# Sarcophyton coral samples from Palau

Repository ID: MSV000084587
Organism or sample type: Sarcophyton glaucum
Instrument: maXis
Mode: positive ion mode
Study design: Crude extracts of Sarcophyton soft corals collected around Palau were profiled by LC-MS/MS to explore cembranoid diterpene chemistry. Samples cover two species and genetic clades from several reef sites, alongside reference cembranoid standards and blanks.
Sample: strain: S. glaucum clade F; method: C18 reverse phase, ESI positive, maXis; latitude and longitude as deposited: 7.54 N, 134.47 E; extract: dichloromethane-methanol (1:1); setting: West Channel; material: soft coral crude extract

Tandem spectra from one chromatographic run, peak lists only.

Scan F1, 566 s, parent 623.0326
289.9302	5
329.9473	4
331.9419	10
351.9502	7
353.9490	4
369.1947	7
393.9620	14
395.9541	5
413.9692	11
415.9673	13
455.9832	12
457.9769	6
475.9910	17
477.9842	28
540.0045	80
541.0087	8
558.0152	23
623.0327	100

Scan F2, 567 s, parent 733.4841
184.0521	67
321.3032	21
322.3067	7
325.2625	16
339.1830	100
340.1838	18
361.2639	9
376.2882	6
417.2720	8
418.2736	5
465.2581	7
467.2750	12
468.2786	7
730.5488	5
730.6019	6
731.4952	6
731.5467	9
733.4843	90

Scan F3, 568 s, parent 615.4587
84.9947	9
177.1400	4
195.1536	4
239.2185	3
257.2327	5
297.1933	21
298.1943	3
299.1881	16
359.2104	100
360.2133	16
361.2155	3
555.4359	6
556.4361	4
612.4360	4
612.5204	83
613.4473	12
613.5244	43
615.4590	83

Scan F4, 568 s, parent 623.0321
287.9351	4
289.9306	6
290.9138	4
331.9456	10
351.9512	5
353.9463	4
369.1979	4
393.9624	16
413.9691	13
415.9637	9
455.9817	12
457.9772	6
475.9904	17
477.9846	27
540.0027	82
541.0092	9
558.0166	27
623.0315	100

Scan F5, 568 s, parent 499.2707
107.0197	8
109.0322	7
123.0507	7
153.0272	8
158.9416	7
181.0271	30
181.0598	9
209.0572	12
225.0573	8
253.0891	7
293.1598	8
302.8139	8
309.1327	7
325.1461	7
497.2702	19
497.3316	8
497.3949	71
499.2727	100

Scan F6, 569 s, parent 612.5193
84.9944	14
195.1547	5
239.2169	5
284.9966	4
297.1941	26
298.1965	7
338.1720	7
339.1820	5
355.1783	12
356.2737	4
359.2133	16
609.3414	5
609.4146	8
609.6698	10
610.3462	6
610.4232	5
610.5018	5
612.5188	100

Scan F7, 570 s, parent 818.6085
104.0759	4
132.0745	3
146.9569	12
184.0518	100
185.0575	3
613.5563	5
614.5580	3
635.5372	13
636.5411	6
637.5401	3
759.5331	39
760.5342	17
761.5479	7
798.5969	11
799.6008	5
815.6122	6
816.6045	24
818.6091	28

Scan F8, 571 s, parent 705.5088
95.0543	2
137.0322	1
184.0505	7
187.1266	1
355.0636	1
437.1895	1
449.2608	6
450.2669	1
451.2779	21
452.2831	9
453.2816	1
495.2625	2
551.3321	2
557.4568	1
702.4882	4
702.5546	2
703.4910	17
705.5087	100

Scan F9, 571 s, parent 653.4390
84.9937	4
95.0544	3
163.0501	4
276.2538	4
334.2973	4
337.1678	52
338.1729	10
353.1979	5
397.1912	68
398.1959	14
399.1971	5
514.5032	3
532.5131	5
593.4162	19
594.4227	7
650.5404	5
651.5372	4
653.4384	100

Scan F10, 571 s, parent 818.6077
86.0616	6
104.0774	4
132.0741	3
146.9557	16
184.0520	100
185.0554	6
613.5521	7
614.5612	3
635.5364	9
636.5412	7
759.5341	37
760.5358	23
761.5381	6
798.5970	12
799.6155	5
815.6011	5
816.6049	18
818.6083	33

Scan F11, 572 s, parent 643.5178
133.0740	5
256.2461	5
262.2376	65
263.2415	17
264.2521	12
280.2501	35
281.2525	5
334.2973	6
339.1813	9
500.4786	97
501.4838	42
502.4914	20
503.4980	5
518.4896	100
519.4951	39
520.5048	23
640.4487	8
641.4343	8

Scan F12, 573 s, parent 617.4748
301.2010	4
359.2123	6
361.2277	10
393.9590	8
413.9728	5
415.9635	7
455.9818	5
475.9920	9
477.9858	18
502.3099	8
540.0020	39
557.4566	15
558.0204	16
558.4539	10
614.4399	25
614.5234	8
615.4493	25
617.4749	100

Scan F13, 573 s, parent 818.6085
86.0628	5
104.0770	4
146.9561	17
184.0519	100
185.0581	5
613.5516	6
614.5641	4
635.5367	12
636.5387	8
747.5068	11
748.5093	4
759.5347	50
760.5367	25
798.5895	8
799.5938	4
815.6159	7
816.6049	25
818.6087	34

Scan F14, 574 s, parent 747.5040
184.0523	91
185.0554	6
313.2618	3
491.2619	6
497.3057	17
498.3088	5
603.5317	2
744.5944	4
745.5862	3
747.5042	100

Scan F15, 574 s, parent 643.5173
256.2466	5
262.2385	70
263.2416	12
264.2546	16
280.2503	25
281.2506	5
337.1661	15
500.4792	89
501.4815	36
502.4911	18
503.4976	8
518.4899	100
519.4935	36
520.5026	25
521.5029	5
522.5109	5
640.4578	6
641.4378	14

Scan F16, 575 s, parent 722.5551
109.0725	2
137.0325	4
184.0521	27
185.0543	4
313.2601	6
447.2534	2
463.2363	3
465.2596	27
466.2591	5
467.2724	4
551.4053	3
569.4573	6
571.4718	7
719.4869	8
719.6050	2
720.5222	6
720.5826	3
722.5560	100

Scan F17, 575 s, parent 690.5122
152.0426	2
275.1868	3
374.2952	19
375.2936	3
376.3073	2
438.2979	39
439.2990	9
440.2993	2
451.2762	4
469.3973	1
610.5155	1
626.5132	28
627.5161	13
628.5232	2
687.4397	1
687.4861	3
688.4904	2
690.5114	100

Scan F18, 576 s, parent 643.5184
119.0558	6
245.2085	5
256.2503	6
262.2382	58
263.2417	14
264.2547	13
280.2502	26
355.1774	5
356.1856	5
500.4793	91
501.4830	34
502.4920	20
503.4997	6
518.4890	100
519.4929	34
520.5038	30
640.4513	8
641.4236	10

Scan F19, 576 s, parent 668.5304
108.0178	17
119.0569	5
137.0329	16
147.9884	24
261.0937	13
334.2967	6
352.3125	100
353.3136	23
416.3108	28
417.3161	7
540.4716	19
541.4779	9
542.4859	6
558.4821	23
559.4832	6
560.5006	5
665.5001	20
666.5099	17

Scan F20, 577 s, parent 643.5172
95.0531	5
262.2382	73
263.2404	21
264.2553	17
280.2487	27
281.2508	6
334.2994	5
354.2041	8
500.4808	100
501.4822	34
502.4926	26
518.4905	94
519.4924	32
520.5042	27
521.5063	9
625.5073	6
640.4464	13
641.4444	11

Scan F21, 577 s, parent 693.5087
147.9845	3
175.9822	3
190.8802	2
355.1798	3
374.2950	8
376.3090	3
438.2951	10
439.3008	8
440.2932	4
449.2661	5
451.2804	21
452.2838	4
550.5642	3
626.5094	15
627.5200	6
690.5126	36
691.4985	60
693.5089	100

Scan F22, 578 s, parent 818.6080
86.0625	12
104.0759	5
132.0764	6
146.9568	19
184.0525	100
613.5527	12
635.5387	25
636.5412	19
756.4976	5
759.5320	77
760.5344	37
761.5430	11
798.6016	9
799.5999	6
815.5889	8
815.6482	5
816.6023	28
818.6052	66

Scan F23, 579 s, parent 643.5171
133.0730	8
262.2388	76
263.2414	17
264.2522	19
280.2486	28
281.2517	9
354.2045	8
500.4794	92
501.4812	38
502.4948	21
503.4983	12
518.4905	100
519.4932	43
520.5032	34
640.4432	15
641.4413	10
641.4747	12
643.5130	9

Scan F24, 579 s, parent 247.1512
117.9280	5
124.0581	100
125.0583	3
148.0613	36
165.0886	12

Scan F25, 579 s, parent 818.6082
86.0631	8
104.0762	4
146.9565	18
184.0517	100
185.0532	5
613.5601	7
614.5557	4
635.5408	18
636.5406	9
756.5039	6
759.5325	65
760.5381	41
761.5408	11
798.6024	5
815.5735	5
815.6456	7
816.6030	26
818.6097	45

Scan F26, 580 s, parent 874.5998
99.0850	5
207.9792	100
208.9828	5
667.5986	32
668.6075	12
669.6111	7
685.6141	8
686.6113	11
689.5913	10
690.5845	4
787.5657	19
788.5705	6
818.5990	6
871.5577	13
871.7307	6
872.5596	7
872.6526	4
874.5954	49

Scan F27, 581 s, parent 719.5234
184.0520	18
325.2651	2
349.1895	3
449.2628	4
451.2776	19
452.2804	8
453.2807	1
463.2467	2
465.2585	4
467.2711	2
569.4464	2
571.4695	5
577.5534	2
716.5343	4
717.3578	1
717.5076	15
717.5866	2
719.5242	100

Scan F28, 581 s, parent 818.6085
124.9714	8
128.1170	10
146.9565	35
184.0526	100
185.0564	8
613.5516	14
614.5605	9
635.5369	37
636.5405	13
756.5079	10
759.5316	97
760.5372	55
761.5424	8
798.5933	12
815.5789	14
815.6685	9
816.5978	36
818.6071	78

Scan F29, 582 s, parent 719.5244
137.0333	2
184.0521	21
449.2600	8
450.2685	3
451.2776	24
452.2802	7
465.2572	14
466.2636	4
569.4524	4
571.4670	6
572.4753	2
573.4488	2
617.4562	3
645.4471	3
716.5333	6
717.5096	47
717.6023	2
719.5246	100

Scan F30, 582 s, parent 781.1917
184.0523	16
185.0539	3
223.0457	3
299.0487	5
300.0503	4
301.0467	3
355.0604	9
356.0579	4
357.0595	8
360.0191	3
361.0148	4
385.2638	4
719.5292	3
723.5339	4
777.5688	3
778.6542	3
779.5178	3
781.1918	100

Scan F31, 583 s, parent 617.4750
301.2016	9
331.9458	15
333.9412	8
359.2134	14
361.2256	28
393.9625	18
413.9669	8
415.9652	9
455.9816	15
475.9941	15
477.9879	20
540.0036	86
557.4578	20
558.0145	22
615.4594	61
615.5300	9
615.5765	16
617.4741	100

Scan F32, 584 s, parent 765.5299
146.9555	9
184.0526	28
185.0584	4
321.3019	6
353.2002	26
361.2668	3
433.2617	7
509.2842	9
510.2936	4
561.5270	5
705.5092	11
706.5126	4
707.4987	13
708.5240	3
709.5111	3
762.5663	5
763.5090	21
765.5296	100

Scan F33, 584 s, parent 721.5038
184.0520	36
185.0565	8
315.2177	7
451.2726	7
463.2414	8
465.2590	25
466.2614	6
557.4019	5
569.4496	15
570.4587	5
571.4655	31
572.4762	14
577.5609	6
685.4386	8
718.5056	10
718.5668	4
719.5122	25
721.5033	100

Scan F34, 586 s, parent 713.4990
123.0507	2
184.0526	14
319.1737	2
325.2668	2
349.1913	11
369.1964	21
370.1993	6
387.2078	3
429.2174	11
456.2703	4
646.5400	4
647.4266	3
653.4727	6
654.4727	2
710.5363	12
710.6279	6
711.5384	17
713.4987	100

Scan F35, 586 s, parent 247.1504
65.9979	4
83.0251	4
105.0401	4
107.0298	7
107.0530	3
117.9329	5
124.0587	100
125.0599	7
135.9439	5
148.0621	27
149.0600	3
165.0906	16
173.0649	4
230.1358	3

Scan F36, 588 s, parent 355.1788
109.0698	7
121.0725	7
127.0896	4
129.0477	5
169.0771	6
175.0502	4
197.0564	4
230.1279	9
235.1153	5
265.1283	5
277.1298	5
295.1422	5
353.1749	13
355.1767	100

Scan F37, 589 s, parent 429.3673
109.0705	6
135.0521	3
137.0705	3
149.0719	12
163.0880	13
165.0678	100
166.0721	13
175.0898	4
177.0688	23
177.1066	4
178.0743	3
191.0863	13
201.1081	5
205.1044	15
219.1195	13
289.2024	3
427.2957	6
429.3656	15

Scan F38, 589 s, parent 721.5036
160.9964	4
184.0524	11
315.2187	9
316.2219	3
327.2188	4
463.2410	7
465.2563	40
466.2591	14
467.2635	3
483.2648	4
569.4525	22
570.4525	8
571.4689	100
572.4733	36
573.4757	10
718.5031	3
719.4910	23
721.5046	100

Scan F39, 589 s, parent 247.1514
107.0276	4
121.0653	3
124.0589	100
125.0617	13
135.9438	3
148.0610	10
165.0937	2
205.0920	3

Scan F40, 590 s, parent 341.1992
107.0592	6
121.0710	9
151.0519	6
183.0460	9
185.1028	5
189.1089	7
197.1092	5
209.0600	11
223.0759	9
223.1251	6
281.1870	6
321.1170	8
321.1582	5
338.3280	6
339.1371	7
339.1854	25
341.1999	100

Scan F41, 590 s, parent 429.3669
135.0547	3
137.0706	6
149.0709	12
151.0514	3
163.0889	19
165.0674	100
166.0720	9
175.0899	5
177.0689	21
187.0925	5
191.0859	23
201.1061	5
205.1031	21
219.1198	11
233.1373	7
275.1873	3
427.2950	3
429.3671	13

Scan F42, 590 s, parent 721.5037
160.9972	2
184.0504	5
315.2187	11
316.2246	2
327.2196	3
463.2393	7
465.2574	47
466.2590	13
483.2707	4
569.4527	22
570.4564	9
571.4684	100
572.4720	43
573.4777	7
719.4852	20
721.5034	81

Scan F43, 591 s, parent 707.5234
422.3001	1
449.2625	9
450.2651	3
451.2766	21
452.2824	6
453.2864	2
704.5588	1
705.5083	53
707.5234	100

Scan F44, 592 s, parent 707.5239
280.1318	1
377.2033	1
449.2611	4
450.2633	2
451.2769	25
452.2802	7
453.2830	1
571.4658	1
633.4497	1
705.5080	24
707.5234	100

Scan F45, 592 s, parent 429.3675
135.0543	4
137.0309	3
137.0692	4
149.0714	9
163.0879	12
165.0677	100
166.0708	9
173.1106	3
177.0691	16
187.0890	4
191.0858	14
201.1074	4
205.1042	15
206.1058	3
219.1210	9
233.1369	5
427.3033	3
429.3673	16

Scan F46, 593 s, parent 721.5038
160.9994	7
184.0515	29
313.2017	8
315.2169	6
463.2427	10
464.2473	7
465.2570	46
466.2573	15
467.2718	6
497.3924	5
569.4529	44
570.4590	13
571.4695	100
572.4703	40
573.4645	7
579.4512	6
719.4890	35
721.5030	90

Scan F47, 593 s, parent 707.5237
280.1307	1
377.2009	2
449.2616	8
450.2639	3
451.2769	25
452.2804	8
453.2863	1
571.4669	1
605.4538	1
633.4493	3
634.4521	1
705.5076	38
707.5234	100

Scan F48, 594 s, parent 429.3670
119.0566	5
149.0720	17
163.0883	23
165.0679	100
166.0692	10
175.0883	13
177.0695	29
179.0838	6
187.0903	8
191.0858	19
201.1076	6
205.1029	11
206.1074	6
219.1204	6
233.1376	7
303.2202	7
427.2980	10
429.3633	19

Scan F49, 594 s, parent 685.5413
121.0722	13
135.0901	14
137.0331	100
138.0355	13
163.0509	16
175.0530	29
175.1262	17
177.0683	33
189.0694	24
203.0879	13
217.1027	20
319.1834	13
409.2667	23
411.2822	46
432.2476	49
682.6014	69
683.5148	25
683.6050	34

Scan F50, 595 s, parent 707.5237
137.0328	1
280.1308	2
349.2086	1
377.2000	5
422.3016	1
449.2610	12
450.2647	5
451.2752	22
452.2796	7
453.2873	3
571.4662	1
605.4547	2
633.4483	5
634.4576	3
642.5805	2
704.4930	1
705.5074	55
707.5232	100

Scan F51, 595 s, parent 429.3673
137.0697	5
139.0464	5
149.0700	16
163.0884	16
165.0678	100
166.0715	18
175.0906	7
177.0687	11
187.0900	8
189.1087	5
191.0848	15
201.1087	8
205.1018	18
219.1206	8
261.1696	6
303.2242	6
427.2964	8
429.3657	12

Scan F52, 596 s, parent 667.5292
135.0882	18
137.0335	100
147.0900	16
147.9888	42
163.0502	15
175.0536	24
177.0700	19
189.0709	26
189.1399	14
325.2074	23
411.2798	34
412.2827	24
540.4759	19
542.4857	24
543.4941	16
558.4858	31
561.5060	18
665.4968	43

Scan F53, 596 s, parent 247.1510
107.0291	6
111.0541	3
116.9244	4
124.0588	100
125.0615	13
148.0618	15
165.0893	8
231.1428	3

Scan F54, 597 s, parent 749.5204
95.0535	1
184.0515	11
243.0693	1
313.2620	3
341.1996	1
361.2674	1
383.3546	1
467.2729	1
475.3188	1
493.2772	6
494.2759	2
497.3058	15
498.3109	6
581.4492	1
746.5940	2
747.5179	2
747.6091	1
749.5206	100

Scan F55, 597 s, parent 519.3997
123.0521	1
147.0928	1
179.0834	1
195.0765	1
237.0919	1
237.1288	9
238.1312	2
261.1298	1
277.1266	1
351.1733	1
477.3495	2
488.2128	2
516.4101	1
517.2545	11
517.3582	3
517.4134	1
517.4622	1
519.3989	100

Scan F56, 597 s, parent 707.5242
137.0339	2
187.1268	2
321.1553	5
422.2997	3
448.2539	3
449.2592	10
450.2657	5
451.2784	18
452.2787	12
551.3344	3
607.3959	3
633.4451	3
642.5760	3
663.4529	5
704.4689	4
704.5268	8
705.5066	49
707.5218	100

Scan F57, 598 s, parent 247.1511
83.0253	6
107.0314	15
124.0592	100
125.0605	10
148.0631	27
149.0604	4
165.0915	11
166.0964	4
189.0945	11
245.0912	3

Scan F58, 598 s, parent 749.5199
91.0059	1
184.0521	17
185.0556	2
239.2194	2
313.2631	3
341.2023	1
361.2603	2
465.2576	2
493.2744	9
494.2769	3
497.3062	16
498.3054	6
499.3053	1
581.4515	2
746.5679	1
746.6075	2
747.5280	3
749.5200	100

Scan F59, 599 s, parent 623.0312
269.9234	6
289.9283	7
331.9419	8
351.9504	9
393.9639	15
395.9604	7
413.9688	13
415.9668	14
455.9834	19
457.9783	8
475.9904	22
477.9865	32
540.0037	96
541.0112	13
558.0161	33
621.4078	6
621.4544	10
623.0322	100

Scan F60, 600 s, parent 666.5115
147.9861	4
152.0452	3
289.2038	3
355.2144	16
374.2939	18
375.2971	4
438.2949	35
439.2968	11
440.3010	3
540.4705	3
542.4822	3
560.4932	5
602.5121	32
603.5154	14
604.5129	3
611.4620	13
664.7302	3
666.5132	100

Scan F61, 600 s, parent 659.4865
123.0135	4
237.0953	3
325.1512	3
341.2001	5
343.2132	19
355.1823	3
385.1784	3
403.2395	50
404.2407	13
521.5181	3
539.4373	4
599.4662	14
600.4713	6
656.4902	6
656.5531	4
657.3348	4
657.5029	19
659.4866	100

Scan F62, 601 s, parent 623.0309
289.9327	8
331.9444	9
353.9467	6
367.1777	8
369.1962	12
393.9637	14
413.9712	11
415.9662	14
455.9828	16
457.9797	6
475.9897	13
477.9846	31
478.9884	6
540.0034	85
541.0107	8
558.0127	30
621.4446	7
623.0315	100

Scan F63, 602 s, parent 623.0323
289.9282	5
323.1881	16
331.9453	8
351.9494	8
367.1792	33
368.1809	7
369.1951	17
393.9624	18
395.9611	5
413.9716	11
415.9669	11
455.9859	14
475.9893	14
477.9849	29
540.0027	77
541.0046	11
558.0143	23
623.0323	100

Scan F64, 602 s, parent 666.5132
137.0332	7
147.9902	24
177.0698	8
253.0544	8
352.3117	7
355.2145	14
374.2968	15
438.2955	33
439.2990	10
522.5197	9
560.5005	10
602.5074	27
611.4583	26
612.4977	40
663.4684	18
664.4827	11
664.7481	7
666.5082	100

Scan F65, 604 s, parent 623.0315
262.2379	13
289.9320	5
331.9429	11
367.1805	23
368.1813	10
393.9630	14
413.9695	12
415.9677	7
455.9831	16
457.9773	7
475.9872	21
477.9844	26
540.0037	79
541.0101	14
558.0153	34
621.4295	6
621.5048	7
623.0331	100

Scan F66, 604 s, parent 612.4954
158.9528	11
177.0660	6
207.0924	6
237.0947	13
283.2535	7
295.1036	7
310.3007	10
323.1343	9
327.3271	9
337.1158	6
351.1674	7
355.2206	7
359.2184	7
609.3389	18
609.4422	17
609.6783	20
610.3350	14
612.4939	100

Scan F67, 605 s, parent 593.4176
337.1674	100
338.1704	20
339.1732	4
341.1978	2
593.4170	15

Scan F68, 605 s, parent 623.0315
262.2376	6
331.9466	5
333.9441	4
351.9492	3
367.1792	100
368.1834	19
369.1854	4
393.9622	10
413.9706	5
415.9651	4
455.9827	8
475.9875	7
477.9853	16
540.0041	34
541.0051	4
558.0154	12
621.4455	3
623.0320	45

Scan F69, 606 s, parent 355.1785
107.0564	5
119.0560	9
162.0828	6
181.0268	6
181.0621	5
205.0648	5
237.0958	6
295.1204	6
295.1724	7
296.1453	6
353.1116	5
353.1680	15
355.1781	100

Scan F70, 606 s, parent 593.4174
309.2080	3
323.1327	2
337.1676	100
338.1698	22
339.1808	5
340.1838	2
590.4916	2
591.3687	3
591.4357	4
593.4176	14

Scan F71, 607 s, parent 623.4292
331.9413	3
367.1794	100
368.1831	22
369.1901	4
393.9650	5
413.9737	3
415.9667	2
455.9807	3
475.9904	6
477.9844	8
540.0034	22
541.0100	2
558.0137	7
621.4321	2
623.4274	4

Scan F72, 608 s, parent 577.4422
111.0148	1
119.0553	1
131.0581	1
171.0972	1
209.0638	1
221.0960	1
237.0936	1
295.1754	12
296.1787	1
323.1881	5
324.1903	1
325.2039	5
535.3848	1
535.4239	1
574.4393	1
575.3259	1
575.4169	3
577.4426	100

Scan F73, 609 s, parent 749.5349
184.0515	15
233.0648	5
251.0762	13
269.0870	9
270.0906	3
433.2633	4
493.2909	18
494.2918	10
578.5040	3
580.4413	3
581.4514	2
583.4735	4
687.4769	6
689.5165	8
690.5126	3
746.5553	8
747.5059	36
749.5336	100

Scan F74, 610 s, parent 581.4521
133.0745	3
145.0755	3
147.0922	4
159.0927	3
307.1912	5
308.1964	3
323.1904	6
324.1934	4
325.2032	100
326.2062	26
327.2162	6
578.4501	12
578.5809	3
579.2885	3
579.3373	3
579.4386	16
579.5887	3
581.4525	53
